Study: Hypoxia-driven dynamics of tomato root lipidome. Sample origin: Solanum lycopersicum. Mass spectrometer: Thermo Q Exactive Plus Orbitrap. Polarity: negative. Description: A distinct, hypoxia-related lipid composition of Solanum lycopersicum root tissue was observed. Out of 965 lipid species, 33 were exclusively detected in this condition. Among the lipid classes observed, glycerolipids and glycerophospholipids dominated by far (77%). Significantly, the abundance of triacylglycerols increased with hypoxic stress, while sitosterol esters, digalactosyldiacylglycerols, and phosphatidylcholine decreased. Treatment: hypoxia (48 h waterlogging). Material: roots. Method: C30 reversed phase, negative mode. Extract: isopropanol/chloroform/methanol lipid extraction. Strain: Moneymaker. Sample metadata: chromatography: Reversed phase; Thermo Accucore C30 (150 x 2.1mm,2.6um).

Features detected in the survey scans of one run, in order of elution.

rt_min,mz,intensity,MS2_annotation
5.29,100.9322,2.2e6,
5.37,100.9322,2.5e6,
5.48,113.9249,6.6e5,
5.60,100.9321,2.5e6,
5.62,100.9321,2.5e6,
5.69,144.9222,1.4e7,
5.69,100.9321,2.6e6,
5.74,133.9223,5.0e5,
5.85,100.9321,2.3e6,
5.89,100.9321,2.1e6,
5.97,149.9357,5.5e5,
6.01,100.9321,2.8e6,
6.10,112.9842,1.7e7,
6.10,100.9321,2.6e6,
6.10,149.9357,5.8e5,
6.10,113.9249,5.7e5,
6.15,400.1558,1.2e6,
6.15,355.1583,7.7e5,
6.15,100.9321,2.2e6,
6.15,156.9800,6.4e5,
6.25,100.9321,2.4e6,
6.26,144.9222,1.2e7,
6.43,426.1717,5.6e5,
6.44,112.9842,1.4e7,
6.50,118.9228,5.8e5,
6.51,113.9248,6.3e5,
6.54,100.9321,2.5e6,
6.59,113.9249,6.0e5,
6.59,133.9223,5.0e5,
6.63,113.9249,5.8e5,
6.69,113.9249,5.3e5,
6.75,112.9842,1.6e7,
6.75,115.9193,1.4e7,
6.75,144.9222,1.4e7,
6.75,100.9321,3.0e6,
6.75,113.9249,7.1e5,
6.75,156.9800,5.6e5,
6.75,133.9223,5.2e5,
6.79,100.9321,2.8e6,
6.84,113.9249,5.7e5,
7.03,113.9249,6.1e5,
7.03,133.9223,5.0e5,
7.14,100.9321,2.4e6,
7.21,100.9321,2.7e6,
7.21,144.9222,1.2e7,
7.21,113.9249,6.5e5,
7.21,149.9357,5.2e5,
7.22,118.9239,5.4e5,
7.34,100.9322,2.3e6,
7.38,100.9322,2.4e6,
7.56,133.9223,5.1e5,
7.56,113.9249,6.0e5,
7.61,100.9322,2.4e6,
7.74,100.9322,2.6e6,
7.76,144.9222,1.2e7,
7.76,113.9249,6.4e5,
7.80,100.9322,2.6e6,
7.80,149.9357,5.0e5,
8.00,144.9222,9.6e6,
8.00,100.9321,2.1e6,
8.06,212.9103,1.5e6,
8.16,144.9222,1.5e7,
8.16,156.9800,7.2e5,
8.20,100.9321,3.6e6,
8.20,200.8582,7.6e5,
8.20,226.9781,7.3e5,
8.21,258.9007,1.9e6,
8.21,133.9223,6.8e5,
8.26,144.9222,1.5e7,
8.28,158.9744,2.2e7,
8.28,115.9193,1.8e7,
8.28,116.9271,8.7e6,
8.28,132.9222,6.7e6,
8.28,100.9321,4.0e6,
8.28,116.9195,2.2e6,
8.28,117.9350,1.1e6,
8.28,113.9249,9.4e5,
8.28,428.1871,5.8e5,
8.28,383.1896,5.8e5,
8.28,101.9323,5.1e5,
8.30,159.9746,2.4e6,
8.30,156.9800,1.1e6,
8.31,134.8934,8.0e5,
8.31,222.8777,5.2e5,
8.38,100.9322,3.1e6,
8.41,113.9250,6.1e5,
8.48,624.4248,5.0e5,
8.60,100.9322,3.0e6,
8.60,133.9223,6.0e5,
8.67,100.9321,2.6e6,
8.68,794.4981,5.8e5,PC 34:6; C42H72NO8P [M+HCOO]-
8.74,536.3721,2.6e6,LPE 22:0; C27H56NO7P [M-H]-
8.76,736.4926,6.9e5,C41H72NO8P [M-H]-
8.77,789.4797,3.0e6,
8.78,409.3112,2.6e6,
8.93,100.9321,2.1e6,
8.97,100.9321,2.0e6,
9.01,706.4456,5.4e5,PE 34:6; C39H66NO8P [M-H]-
9.05,112.9842,1.9e7,
9.11,100.9321,1.6e6,
